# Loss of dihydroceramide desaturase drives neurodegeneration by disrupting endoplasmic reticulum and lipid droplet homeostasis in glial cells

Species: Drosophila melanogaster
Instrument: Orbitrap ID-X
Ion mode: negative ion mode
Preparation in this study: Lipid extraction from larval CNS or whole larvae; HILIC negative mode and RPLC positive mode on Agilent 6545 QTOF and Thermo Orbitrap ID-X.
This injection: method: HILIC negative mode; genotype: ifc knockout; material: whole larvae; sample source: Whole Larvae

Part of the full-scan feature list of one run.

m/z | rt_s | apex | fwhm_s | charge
265.120 | 61 | 2.8e4 | 3 | -
202.093 | 61 | 2.3e4 | 4 | -
551.414 | 61 | 1.5e4 | 3 | -
70.817 | 61 | 1.5e4 | 5 | -
279.126 | 61 | 1.2e4 | 5 | -
299.026 | 61 | 1.2e4 | 5 | -
117.056 | 62 | 1.7e5 | 2 | -
313.079 | 62 | 9.6e4 | 5 | -
525.417 | 62 | 9.5e4 | 6 | 1
697.292 | 62 | 4.2e4 | 5 | -
553.413 | 62 | 4.1e4 | 3 | -
541.412 | 62 | 3.8e4 | 4 | 1
661.467 | 62 | 3.4e4 | 3 | -
538.521 | 62 | 3.0e4 | 3 | -
632.430 | 62 | 2.4e4 | 5 | -
555.425 | 62 | 2.4e4 | 4 | -
583.495 | 62 | 2.1e4 | 3 | -
510.490 | 62 | 2.0e4 | 2 | -
121.076 | 62 | 2.0e4 | 4 | -
387.225 | 62 | 1.8e4 | 6 | -
455.447 | 62 | 1.8e4 | 5 | -
316.187 | 62 | 1.3e4 | 3 | -
113.024 | 62 | 1.3e4 | 5 | -
400.306 | 62 | 1.7e5 | 4 | -
389.291 | 62 | 1.1e5 | 4 | -
241.120 | 62 | 1.1e5 | 4 | -
275.104 | 62 | 6.5e4 | 3 | -
384.311 | 62 | 4.8e4 | 5 | 1
295.130 | 62 | 4.1e4 | 3 | -
149.028 | 62 | 3.6e4 | 4 | -
243.160 | 62 | 3.5e4 | 3 | -
220.065 | 62 | 3.4e4 | 4 | -
585.511 | 62 | 3.0e4 | 3 | -
372.275 | 62 | 2.8e4 | 3 | -
393.277 | 62 | 2.8e4 | 4 | -
633.499 | 62 | 2.4e4 | 5 | -
233.155 | 62 | 2.2e4 | 4 | -
357.213 | 62 | 2.2e4 | 7 | -
661.527 | 62 | 2.2e4 | 5 | -
543.428 | 62 | 2.0e4 | 5 | -
202.096 | 62 | 2.0e4 | 5 | -
247.155 | 62 | 2.0e4 | 6 | -
356.235 | 62 | 1.4e4 | 5 | -
337.330 | 62 | 1.3e4 | 3 | -
427.416 | 62 | 1.3e4 | 3 | -
623.491 | 62 | 1.2e4 | 3 | -
128.035 | 63 | 1.8e5 | 2 | -
293.151 | 63 | 6.7e4 | 3 | -
203.129 | 63 | 6.4e4 | 6 | -
240.059 | 63 | 6.1e4 | 4 | -
151.040 | 63 | 4.9e4 | 5 | -
138.031 | 63 | 3.1e4 | 23 | -
157.052 | 63 | 2.5e4 | 5 | -
487.322 | 63 | 2.1e4 | 6 | -
218.986 | 63 | 1.8e4 | 3 | -
165.979 | 63 | 1.2e4 | 3 | -
184.098 | 63 | 1.2e4 | 4 | -
125.061 | 63 | 1.2e4 | 5 | -
93.009 | 63 | 1.8e5 | 4 | -
91.022 | 63 | 1.8e5 | 7 | -
185.082 | 63 | 6.6e4 | 6 | -
188.093 | 63 | 6.6e4 | 4 | -
116.929 | 63 | 5.9e4 | 19 | -
224.028 | 63 | 5.6e4 | 4 | -
116.072 | 63 | 3.4e4 | 12 | -
169.087 | 63 | 3.4e4 | 10 | -
336.327 | 63 | 3.3e4 | 4 | -
367.103 | 63 | 3.0e4 | 6 | -
160.070 | 63 | 2.7e4 | 3 | -
403.306 | 63 | 2.6e4 | 5 | -
193.087 | 63 | 2.3e4 | 4 | -
189.090 | 63 | 2.2e4 | 3 | -
287.223 | 63 | 1.8e4 | 3 | -
315.075 | 63 | 1.7e4 | 3 | -
259.130 | 63 | 1.7e4 | 4 | -
190.055 | 63 | 1.4e5 | 3 | -
206.163 | 63 | 1.3e5 | 4 | 1
143.071 | 63 | 8.4e4 | 7 | -
221.104 | 63 | 4.6e4 | 3 | -
200.093 | 63 | 4.4e4 | 5 | -
401.310 | 63 | 3.8e4 | 4 | -
321.147 | 63 | 3.6e4 | 3 | -
196.985 | 63 | 3.0e4 | 4 | -
717.530 | 63 | 2.9e4 | 4 | -
242.123 | 63 | 1.8e4 | 3 | -
125.036 | 63 | 1.7e4 | 19 | -
124.040 | 63 | 1.6e4 | 10 | -
125.097 | 63 | 1.6e4 | 4 | -
154.087 | 63 | 1.6e4 | 3 | -
156.014 | 63 | 1.5e4 | 3 | -
343.198 | 63 | 1.4e4 | 5 | -
133.051 | 64 | 9.1e4 | 4 | -
844.571 | 64 | 7.9e4 | 5 | 1
158.082 | 64 | 4.9e4 | 6 | -
817.541 | 64 | 4.9e4 | 5 | -
846.586 | 64 | 4.8e4 | 3 | 1
367.189 | 64 | 4.5e4 | 4 | -
257.240 | 64 | 2.8e4 | 3 | -
390.294 | 64 | 2.6e4 | 5 | -
202.102 | 64 | 2.5e4 | 3 | -
265.108 | 64 | 2.3e4 | 3 | -
383.194 | 64 | 1.8e4 | 4 | -
359.243 | 64 | 1.7e4 | 3 | -
498.081 | 64 | 1.5e4 | 4 | -
479.338 | 64 | 1.5e4 | 4 | -
792.540 | 64 | 1.7e5 | 3 | -
144.045 | 64 | 1.7e5 | 3 | -
275.186 | 64 | 1.0e5 | 6 | 1
183.091 | 64 | 9.2e4 | 4 | 2
101.024 | 64 | 4.0e4 | 6 | -
794.547 | 64 | 3.6e4 | 4 | -
88.004 | 65 | 3.1e4 | 12 | -
153.067 | 65 | 1.9e4 | 6 | -
285.055 | 65 | 1.8e4 | 4 | -
799.563 | 65 | 1.4e4 | 4 | 1
395.275 | 65 | 1.2e4 | 2 | -
159.103 | 65 | 1.6e5 | 5 | 1
114.936 | 65 | 1.4e4 | 6 | -
846.587 | 66 | 5.2e4 | 3 | -
715.515 | 66 | 3.4e4 | 2 | -
842.557 | 66 | 3.2e4 | 7 | 1
740.527 | 66 | 2.4e4 | 4 | -
788.546 | 66 | 2.0e4 | 3 | -
128.035 | 66 | 1.8e5 | 8 | -
764.509 | 66 | 1.6e5 | 6 | 1
816.541 | 66 | 1.4e5 | 6 | 1
765.511 | 66 | 6.9e4 | 5 | 1
332.125 | 66 | 5.5e4 | 4 | 1
74.025 | 66 | 4.5e4 | 13 | -
173.488 | 66 | 4.1e4 | 7 | -
166.040 | 66 | 3.9e4 | 5 | -
762.493 | 66 | 2.9e4 | 5 | 1
198.060 | 66 | 1.5e4 | 6 | -
243.197 | 66 | 1.2e4 | 7 | -
83.025 | 67 | 1.7e5 | 2 | -
149.010 | 67 | 1.3e5 | 5 | -
202.071 | 67 | 4.6e4 | 4 | -
284.125 | 67 | 2.5e4 | 4 | -
736.477 | 67 | 2.1e4 | 6 | -
120.013 | 67 | 1.4e4 | 7 | -
799.554 | 67 | 1.4e4 | 2 | 1
225.062 | 67 | 1.3e4 | 4 | -
150.009 | 67 | 1.3e4 | 4 | -
103.004 | 67 | 1.2e4 | 12 | -
208.061 | 67 | 1.2e4 | 6 | -
131.035 | 67 | 9.6e4 | 3 | -
762.495 | 67 | 2.5e4 | 4 | 1
161.078 | 67 | 2.2e4 | 4 | -
174.023 | 67 | 2.0e4 | 5 | -
235.109 | 67 | 1.5e4 | 6 | -
145.042 | 67 | 1.3e4 | 2 | -
146.028 | 68 | 1.2e5 | 4 | -
261.125 | 68 | 4.3e4 | 6 | -
844.573 | 68 | 4.1e4 | 2 | -
96.977 | 68 | 3.0e4 | 4 | -
794.549 | 68 | 1.7e4 | 4 | -
163.113 | 68 | 1.6e4 | 7 | -
258.135 | 68 | 1.5e4 | 5 | -
99.009 | 68 | 1.7e5 | 3 | -
91.022 | 68 | 1.4e5 | 4 | -
792.541 | 68 | 1.2e5 | 3 | -
791.530 | 68 | 1.1e5 | 3 | -
147.066 | 68 | 9.2e4 | 5 | 1
193.062 | 68 | 4.7e4 | 4 | -
231.135 | 68 | 4.4e4 | 6 | -
142.051 | 68 | 4.3e4 | 4 | -
160.070 | 68 | 3.4e4 | 5 | -
157.052 | 68 | 2.5e4 | 4 | -
737.483 | 68 | 1.5e4 | 6 | -
165.056 | 68 | 1.3e4 | 4 | -
227.104 | 69 | 3.4e4 | 4 | -
98.061 | 69 | 1.3e4 | 4 | -
155.071 | 69 | 1.2e4 | 10 | -
136.017 | 69 | 7.4e4 | 2 | -
229.145 | 69 | 6.8e4 | 4 | 1
147.085 | 69 | 2.1e4 | 4 | -
92.027 | 70 | 1.3e5 | 4 | -
480.311 | 70 | 4.0e4 | 3 | 1
844.575 | 70 | 2.8e4 | 3 | -
271.155 | 70 | 1.5e4 | 3 | -
93.035 | 70 | 1.9e5 | 4 | 1
191.129 | 70 | 6.1e4 | 4 | -
98.025 | 70 | 5.0e4 | 12 | -
513.081 | 70 | 4.9e4 | 4 | 1
114.069 | 70 | 4.2e4 | 3 | -
186.077 | 70 | 3.6e4 | 4 | -
172.063 | 70 | 2.8e4 | 8 | -
130.931 | 70 | 2.3e4 | 6 | -
125.024 | 70 | 2.2e4 | 7 | -
194.049 | 70 | 2.1e4 | 4 | -
118.041 | 70 | 1.9e4 | 4 | -
136.040 | 70 | 1.6e4 | 5 | -
134.061 | 70 | 1.5e4 | 8 | -
144.057 | 70 | 1.5e4 | 4 | -
108.022 | 70 | 1.4e4 | 4 | -
279.135 | 70 | 1.3e4 | 6 | -
76.970 | 71 | 1.1e5 | 21 | -
85.030 | 71 | 1.0e5 | 4 | -
201.125 | 71 | 5.5e4 | 4 | -
156.067 | 71 | 2.7e4 | 4 | -
